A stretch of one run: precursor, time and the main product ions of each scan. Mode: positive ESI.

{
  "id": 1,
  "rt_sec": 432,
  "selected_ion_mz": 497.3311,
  "mass_to_charge": [89.0610, 133.0887, 144.0793, 307.2480, 325.2593, 353.2520, 392.3369, 436.3324, 464.3244, 482.3350, 494.3200, 494.8316, 495.3307, 497.3302],
  "h": [48, 47, 38, 29, 68, 33, 31, 34, 41, 83, 92, 42, 30, 999]
}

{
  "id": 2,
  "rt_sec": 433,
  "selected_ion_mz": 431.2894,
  "mass_to_charge": [95.0874, 274.1899, 303.1879, 309.2861, 310.2904, 339.2275, 406.7718, 428.2823, 428.3862, 428.7818, 429.2793, 429.3273, 431.2892],
  "h": [61, 48, 51, 298, 89, 51, 50, 377, 61, 164, 109, 932, 999]
}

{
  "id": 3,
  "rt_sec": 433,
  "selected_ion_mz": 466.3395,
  "mass_to_charge": [89.0612, 133.0894, 142.0289, 155.0122, 294.3220, 295.3258, 312.3338, 313.3347, 392.3014, 393.3085, 448.3280, 463.3120, 464.3129, 466.3400],
  "h": [34, 25, 28, 68, 999, 329, 250, 44, 56, 27, 60, 100, 51, 101]
}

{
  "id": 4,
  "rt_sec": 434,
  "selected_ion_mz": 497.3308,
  "mass_to_charge": [85.1019, 89.0612, 133.0889, 144.0795, 147.1213, 177.1146, 289.1709, 415.1938, 436.3303, 482.3348, 494.3202, 494.8261, 495.3131, 497.3306],
  "h": [17, 34, 18, 28, 22, 22, 30, 28, 27, 39, 80, 61, 21, 999]
}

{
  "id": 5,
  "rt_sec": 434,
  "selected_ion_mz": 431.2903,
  "mass_to_charge": [133.1030, 159.1198, 309.2859, 310.2861, 339.2242, 406.2757, 428.2828, 428.7842, 429.2811, 429.3289, 431.2905],
  "h": [44, 58, 146, 54, 47, 89, 333, 262, 154, 827, 999]
}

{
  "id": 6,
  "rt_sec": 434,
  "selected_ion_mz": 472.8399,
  "mass_to_charge": [89.0610, 133.0878, 144.0799, 177.1147, 261.1169, 333.1906, 470.2945, 471.3261],
  "h": [817, 999, 365, 593, 308, 353, 482, 577]
}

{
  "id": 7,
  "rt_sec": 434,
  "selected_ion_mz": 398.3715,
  "mass_to_charge": [309.2861, 310.2905, 398.3708],
  "h": [999, 208, 133]
}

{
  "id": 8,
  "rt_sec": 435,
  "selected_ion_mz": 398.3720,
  "mass_to_charge": [309.2862, 310.2893, 311.2935, 398.3722],
  "h": [999, 227, 24, 112]
}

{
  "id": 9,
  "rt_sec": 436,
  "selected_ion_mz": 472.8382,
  "mass_to_charge": [89.0620, 95.0889, 133.0888, 155.1027, 177.1190, 221.1453, 333.1937, 470.2944],
  "h": [501, 337, 999, 345, 341, 325, 385, 445]
}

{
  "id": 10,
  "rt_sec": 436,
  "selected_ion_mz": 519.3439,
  "mass_to_charge": [71.0864, 89.0609, 133.0900, 144.0808, 177.1156, 207.0581, 289.1694, 333.1961, 500.3994, 516.3365, 516.8378, 517.3057, 517.3823, 519.3438],
  "h": [12, 42, 29, 36, 10, 14, 20, 14, 13, 62, 40, 13, 181, 999]
}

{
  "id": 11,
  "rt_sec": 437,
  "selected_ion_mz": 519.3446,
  "mass_to_charge": [89.0612, 133.0875, 144.0807, 177.1143, 333.1963, 516.3350, 516.8401, 517.3823, 519.3444],
  "h": [39, 35, 26, 24, 15, 52, 53, 733, 999]
}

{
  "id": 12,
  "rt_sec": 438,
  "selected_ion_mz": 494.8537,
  "mass_to_charge": [85.1021, 89.0618, 133.0878, 144.0782, 155.0143, 177.1147, 251.0894, 289.1671, 333.1960, 337.1158, 355.2251, 377.2159, 419.2270, 492.3188],
  "h": [231, 746, 999, 400, 326, 601, 228, 376, 390, 199, 783, 211, 299, 326]
}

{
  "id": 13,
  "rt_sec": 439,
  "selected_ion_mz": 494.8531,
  "mass_to_charge": [89.0622, 133.0883, 144.0807, 166.0956, 177.1169, 320.3378, 333.1943, 337.2038, 355.2202, 373.2368, 419.2365, 481.2755, 492.3468, 493.3286],
  "h": [611, 999, 425, 359, 939, 500, 226, 226, 536, 179, 222, 190, 369, 457]
}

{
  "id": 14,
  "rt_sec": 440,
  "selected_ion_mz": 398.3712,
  "mass_to_charge": [309.2859, 310.2903, 311.2963, 337.2148, 355.2246, 356.2257, 373.2342, 374.2381, 398.3718],
  "h": [999, 215, 20, 47, 210, 44, 139, 37, 111]
}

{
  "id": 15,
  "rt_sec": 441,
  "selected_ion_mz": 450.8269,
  "mass_to_charge": [71.0863, 89.0605, 133.0901, 177.1172, 251.0857, 333.2017, 337.1116, 355.2251, 373.2327, 385.3177, 419.2329, 428.2838, 449.2647, 449.2938],
  "h": [387, 558, 715, 720, 387, 486, 688, 999, 675, 391, 454, 567, 459, 459]
}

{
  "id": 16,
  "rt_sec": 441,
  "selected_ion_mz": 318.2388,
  "mass_to_charge": [81.0702, 105.0369, 107.0871, 141.1302, 149.0633, 150.0650, 181.0446, 187.0696, 207.0584, 217.1180, 233.0739, 245.1449, 251.0830, 277.1034],
  "h": [198, 466, 202, 415, 999, 638, 212, 212, 182, 210, 240, 207, 396, 191]
}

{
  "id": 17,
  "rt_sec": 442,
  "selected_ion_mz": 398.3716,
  "mass_to_charge": [135.1195, 309.2863, 310.2904, 337.2148, 355.2243, 356.2264, 373.2346, 374.2401, 398.3710],
  "h": [21, 999, 204, 62, 343, 69, 205, 40, 96]
}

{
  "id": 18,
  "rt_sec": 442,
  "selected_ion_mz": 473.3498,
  "mass_to_charge": [85.1038, 89.0599, 133.0881, 149.0640, 233.0801, 343.2300, 355.2253, 356.2206, 373.2322, 389.2744, 405.2018, 471.3001, 471.3340, 473.3550],
  "h": [12, 26, 24, 13, 13, 31, 32, 18, 22, 15, 23, 13, 15, 999]
}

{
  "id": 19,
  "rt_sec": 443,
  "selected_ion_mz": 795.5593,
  "mass_to_charge": [89.0613, 337.1111, 355.2719, 356.2753, 501.2674, 538.5319, 792.6183, 795.5602],
  "h": [6, 11, 41, 7, 5, 6, 5, 999]
}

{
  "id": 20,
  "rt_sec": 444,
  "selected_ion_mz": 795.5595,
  "mass_to_charge": [337.1118, 355.2727, 356.2752, 373.2809, 538.5330, 795.5604],
  "h": [12, 60, 13, 6, 7, 999]
}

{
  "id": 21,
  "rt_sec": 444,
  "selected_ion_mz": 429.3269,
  "mass_to_charge": [89.0592, 105.0365, 147.1193, 207.0603, 251.0826, 277.1360, 406.2685, 427.3179, 429.3287],
  "h": [46, 34, 31, 41, 29, 43, 43, 51, 999]
}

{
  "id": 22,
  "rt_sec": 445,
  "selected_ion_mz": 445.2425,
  "mass_to_charge": [179.0724, 259.0400, 315.1045, 333.1147, 389.1791, 443.3438, 445.2420],
  "h": [27, 29, 38, 22, 50, 999, 118]
}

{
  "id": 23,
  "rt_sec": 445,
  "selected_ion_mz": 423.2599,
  "mass_to_charge": [134.9863, 152.9983, 162.9828, 180.9938, 181.9974, 199.0053, 237.0591, 355.2241, 373.2352],
  "h": [93, 385, 316, 999, 36, 170, 44, 56, 20]
}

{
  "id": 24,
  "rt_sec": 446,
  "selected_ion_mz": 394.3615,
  "mass_to_charge": [85.1025, 89.0604, 133.0893, 151.1016, 177.1159, 195.1059, 195.1276, 309.2860, 325.2086, 337.2135, 355.2239, 373.2333],
  "h": [90, 122, 211, 70, 140, 66, 271, 999, 81, 130, 688, 208]
}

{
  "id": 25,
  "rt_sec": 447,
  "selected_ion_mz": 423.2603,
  "mass_to_charge": [134.9872, 152.9980, 162.9830, 180.9938, 181.9975, 199.0047, 237.0578, 355.2249],
  "h": [126, 441, 327, 999, 45, 148, 44, 41]
}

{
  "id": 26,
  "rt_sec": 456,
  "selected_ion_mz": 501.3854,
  "mass_to_charge": [309.1754, 319.2024, 337.2109, 338.2145, 355.2245, 392.3417, 393.2404, 438.3438, 443.3379, 459.1646, 482.3456, 499.1840, 499.3689, 501.3852],
  "h": [14, 30, 106, 28, 11, 12, 13, 24, 20, 15, 13, 17, 29, 999]
}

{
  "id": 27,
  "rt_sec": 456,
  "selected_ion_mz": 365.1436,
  "mass_to_charge": [95.0871, 98.9788, 105.0344, 116.9901, 297.1801, 324.3329, 365.1438],
  "h": [58, 70, 97, 49, 63, 457, 999]
}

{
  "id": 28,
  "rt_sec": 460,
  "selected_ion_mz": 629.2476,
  "mass_to_charge": [89.0604, 105.0343, 133.0887, 261.1163, 262.1185, 311.2603, 337.1112, 338.1136, 339.1176, 409.1336, 410.1388, 507.2082, 508.2125, 629.2480],
  "h": [19, 16, 20, 289, 45, 31, 66, 38, 22, 308, 74, 104, 39, 999]
}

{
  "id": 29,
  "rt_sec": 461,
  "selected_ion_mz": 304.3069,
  "mass_to_charge": [80.0509, 229.0911, 304.3063],
  "h": [295, 46, 999]
}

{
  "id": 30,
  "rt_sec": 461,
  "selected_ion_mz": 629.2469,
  "mass_to_charge": [149.0637, 189.0163, 243.1064, 261.1149, 262.1183, 287.0948, 337.1119, 338.1152, 385.1666, 409.1328, 410.1372, 507.2082, 508.2090, 629.2471],
  "h": [10, 16, 12, 266, 36, 26, 33, 23, 18, 269, 66, 105, 29, 999]
}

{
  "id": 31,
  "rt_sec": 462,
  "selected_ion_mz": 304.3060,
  "mass_to_charge": [80.0517, 304.3069],
  "h": [180, 999]
}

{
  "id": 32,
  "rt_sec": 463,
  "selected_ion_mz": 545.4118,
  "mass_to_charge": [233.0873, 317.1876, 335.1917, 337.0666, 337.1111, 338.1127, 542.3745, 543.3342, 543.3969, 545.4120],
  "h": [33, 9, 10, 10, 130, 31, 11, 10, 13, 999]
}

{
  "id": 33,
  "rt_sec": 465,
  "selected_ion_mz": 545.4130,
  "mass_to_charge": [233.0831, 267.1262, 337.1135, 338.1241, 469.3347, 543.4013, 545.4131],
  "h": [22, 14, 104, 19, 10, 21, 999]
}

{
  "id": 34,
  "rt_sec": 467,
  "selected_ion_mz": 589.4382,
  "mass_to_charge": [337.1114, 338.1204, 409.3534, 587.4407, 587.5042, 589.4397],
  "h": [175, 14, 16, 18, 14, 999]
}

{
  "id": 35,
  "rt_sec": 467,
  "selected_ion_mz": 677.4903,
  "mass_to_charge": [158.9996, 177.0097, 181.0101, 337.1131, 338.1145, 339.1125, 365.1427, 366.1451, 395.3888, 631.3977, 632.4076, 649.4167, 674.4800, 677.4935],
  "h": [27, 17, 15, 312, 57, 16, 619, 136, 32, 124, 47, 20, 19, 999]
}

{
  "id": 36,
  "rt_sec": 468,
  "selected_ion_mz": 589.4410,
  "mass_to_charge": [337.1107, 338.1169, 409.3484, 519.2736, 586.3968, 587.3860, 587.5059, 589.4398],
  "h": [214, 21, 13, 15, 11, 16, 11, 999]
}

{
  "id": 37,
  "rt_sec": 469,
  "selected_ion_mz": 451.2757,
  "mass_to_charge": [229.1632, 233.1604, 395.2149, 438.3502, 451.2743],
  "h": [68, 72, 116, 59, 999]
}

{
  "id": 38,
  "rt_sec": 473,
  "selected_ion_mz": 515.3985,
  "mass_to_charge": [176.9960, 233.0838, 473.3101, 474.3107, 475.3293, 513.3704, 513.4584, 515.3998],
  "h": [106, 75, 201, 48, 114, 50, 39, 999]
}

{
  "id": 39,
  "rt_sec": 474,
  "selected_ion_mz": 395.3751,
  "mass_to_charge": [81.0712, 105.0717, 107.0884, 117.0723, 131.0880, 133.1040, 145.1042, 147.1199, 157.1031, 159.1205, 161.1358, 173.1368, 311.3004, 395.3752],
  "h": [320, 418, 207, 278, 255, 382, 999, 574, 249, 858, 225, 293, 479, 663]
}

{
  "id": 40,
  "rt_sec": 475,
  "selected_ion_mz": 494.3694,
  "mass_to_charge": [84.0828, 155.0143, 211.0967, 307.1176, 322.3538, 323.3605, 340.3624, 341.3715, 363.1826, 383.1402, 420.3315, 439.2026, 450.3141, 494.3702],
  "h": [59, 160, 82, 58, 999, 204, 302, 57, 87, 241, 89, 446, 56, 230]
}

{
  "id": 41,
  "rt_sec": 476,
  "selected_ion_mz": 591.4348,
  "mass_to_charge": [411.3701, 412.3732, 413.3779, 429.3808, 589.4395],
  "h": [999, 313, 41, 38, 162]
}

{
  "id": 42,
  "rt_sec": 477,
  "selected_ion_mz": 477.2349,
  "mass_to_charge": [197.0195, 251.0518, 252.0541, 307.1161, 308.1259, 313.2104, 331.2213, 332.2255, 349.2390, 363.1815, 364.1836, 423.2071, 475.3160, 477.2354],
  "h": [65, 321, 54, 460, 55, 154, 332, 62, 50, 358, 96, 80, 94, 999]
}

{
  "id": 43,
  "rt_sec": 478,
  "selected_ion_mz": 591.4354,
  "mass_to_charge": [393.3612, 411.3701, 412.3752, 413.3803, 429.3822, 589.4388, 591.4430],
  "h": [23, 999, 356, 51, 36, 206, 29]
}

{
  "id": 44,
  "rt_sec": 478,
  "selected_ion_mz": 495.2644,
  "mass_to_charge": [89.0620, 307.1172, 322.3518, 327.0744, 363.1881, 383.1385, 384.1409, 439.2004, 440.2051, 441.2304, 492.3594, 493.2646, 493.3411, 495.2661],
  "h": [71, 60, 179, 105, 76, 284, 113, 715, 188, 50, 62, 61, 301, 999]
}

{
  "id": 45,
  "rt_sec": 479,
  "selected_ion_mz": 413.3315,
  "mass_to_charge": [95.0880, 105.0732, 121.1036, 147.1206, 157.1049, 163.1189, 331.2242, 354.3253, 410.4812, 411.3145, 411.3727, 413.3329],
  "h": [36, 29, 30, 56, 71, 29, 39, 29, 31, 40, 206, 999]
}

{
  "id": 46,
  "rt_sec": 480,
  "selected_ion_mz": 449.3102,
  "mass_to_charge": [447.2368, 447.3093, 447.3645, 449.3120],
  "h": [51, 158, 54, 999]
}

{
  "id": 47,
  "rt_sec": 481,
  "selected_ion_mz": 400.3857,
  "mass_to_charge": [163.0771, 309.2834, 311.3010, 312.3039, 313.3096, 343.2021, 361.2124, 400.3876],
  "h": [25, 24, 999, 241, 36, 74, 36, 88]
}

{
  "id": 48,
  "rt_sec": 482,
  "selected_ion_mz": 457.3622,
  "mass_to_charge": [133.1028, 135.1203, 159.1186, 215.1476, 293.1413, 337.2168, 421.3557, 422.3599, 455.3619, 457.3580],
  "h": [26, 21, 19, 24, 26, 26, 94, 22, 195, 999]
}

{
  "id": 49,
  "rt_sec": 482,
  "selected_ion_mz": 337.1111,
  "mass_to_charge": [319.2027, 335.1870, 335.3474, 337.1113],
  "h": [23, 39, 30, 999]
}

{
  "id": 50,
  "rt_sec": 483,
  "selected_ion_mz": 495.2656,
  "mass_to_charge": [322.3544, 337.2082, 339.2277, 363.1694, 365.2019, 383.1391, 385.1518, 439.2007, 440.2079, 441.2187, 442.2148, 492.4258, 493.3365, 495.2668],
  "h": [35, 41, 61, 33, 34, 71, 88, 263, 91, 179, 44, 32, 308, 999]
}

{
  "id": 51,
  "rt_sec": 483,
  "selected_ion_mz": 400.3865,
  "mass_to_charge": [149.0642, 163.0791, 309.2863, 311.2574, 311.3003, 312.3041, 337.2079, 343.2000, 400.3861],
  "h": [22, 29, 28, 53, 999, 183, 32, 32, 133]
}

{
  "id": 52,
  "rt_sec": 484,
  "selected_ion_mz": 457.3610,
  "mass_to_charge": [121.1044, 133.1022, 147.1228, 149.0664, 173.1371, 193.1625, 337.2102, 421.3537, 422.3606, 437.3489, 439.3597, 454.4042, 455.3558, 457.3582],
  "h": [10, 8, 11, 8, 8, 9, 15, 60, 25, 15, 24, 9, 111, 999]
}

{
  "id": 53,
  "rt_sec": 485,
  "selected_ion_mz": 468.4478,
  "mass_to_charge": [83.0862, 102.0938, 123.1201, 311.2997, 312.3040, 328.3268, 329.3286, 368.3585, 369.3605, 370.3661, 465.3390, 466.3090, 466.3411, 468.4484],
  "h": [35, 145, 50, 499, 97, 210, 39, 999, 229, 37, 43, 37, 48, 539]
}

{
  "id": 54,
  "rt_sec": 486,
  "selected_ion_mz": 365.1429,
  "mass_to_charge": [105.0346, 243.1036, 244.1149, 300.8878, 317.2053, 319.2024, 324.3379, 337.1690, 337.2116, 338.2133, 355.2298, 363.3846, 365.1425],
  "h": [41, 43, 22, 25, 22, 45, 41, 27, 209, 37, 27, 55, 999]
}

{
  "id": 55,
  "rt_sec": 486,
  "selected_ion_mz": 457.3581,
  "mass_to_charge": [133.1061, 357.2382, 399.0808, 421.3601, 455.3600, 457.3592],
  "h": [8, 12, 11, 8, 14, 999]
}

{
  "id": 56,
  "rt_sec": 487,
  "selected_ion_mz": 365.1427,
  "mass_to_charge": [105.0347, 163.0787, 243.1040, 324.3334, 337.2112, 363.3815, 365.1437],
  "h": [45, 36, 50, 51, 120, 99, 999]
}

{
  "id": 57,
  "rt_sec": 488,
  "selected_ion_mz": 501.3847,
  "mass_to_charge": [121.0722, 321.2170, 337.2121, 339.2278, 498.2865, 498.4185, 499.3193, 499.3712, 501.3855],
  "h": [22, 39, 35, 130, 67, 50, 46, 43, 999]
}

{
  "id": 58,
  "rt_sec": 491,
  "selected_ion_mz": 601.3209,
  "mass_to_charge": [177.0328, 179.0714, 259.0396, 315.1024, 316.1057, 443.1894, 471.1860, 499.2529, 501.2649, 527.2467, 528.2515, 545.2581, 546.2607, 601.3220],
  "h": [33, 133, 191, 425, 68, 42, 118, 101, 59, 165, 48, 154, 48, 999]
}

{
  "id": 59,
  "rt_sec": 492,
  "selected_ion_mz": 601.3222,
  "mass_to_charge": [177.0322, 179.0714, 259.0394, 315.1034, 316.1062, 443.1870, 471.1838, 499.2523, 501.2675, 527.2473, 528.2498, 545.2587, 546.2632, 601.3222],
  "h": [32, 156, 148, 403, 51, 35, 99, 117, 48, 155, 38, 157, 44, 999]
}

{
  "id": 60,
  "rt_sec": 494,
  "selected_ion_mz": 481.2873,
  "mass_to_charge": [367.1466, 423.2078, 424.2120, 425.2214, 478.3525, 479.2738, 479.3438, 479.4012, 481.2849],
  "h": [45, 151, 52, 74, 32, 386, 51, 38, 999]
}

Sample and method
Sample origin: Homo sapiens
Mass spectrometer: impact
Method: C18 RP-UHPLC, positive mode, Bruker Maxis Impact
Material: Stool
Project: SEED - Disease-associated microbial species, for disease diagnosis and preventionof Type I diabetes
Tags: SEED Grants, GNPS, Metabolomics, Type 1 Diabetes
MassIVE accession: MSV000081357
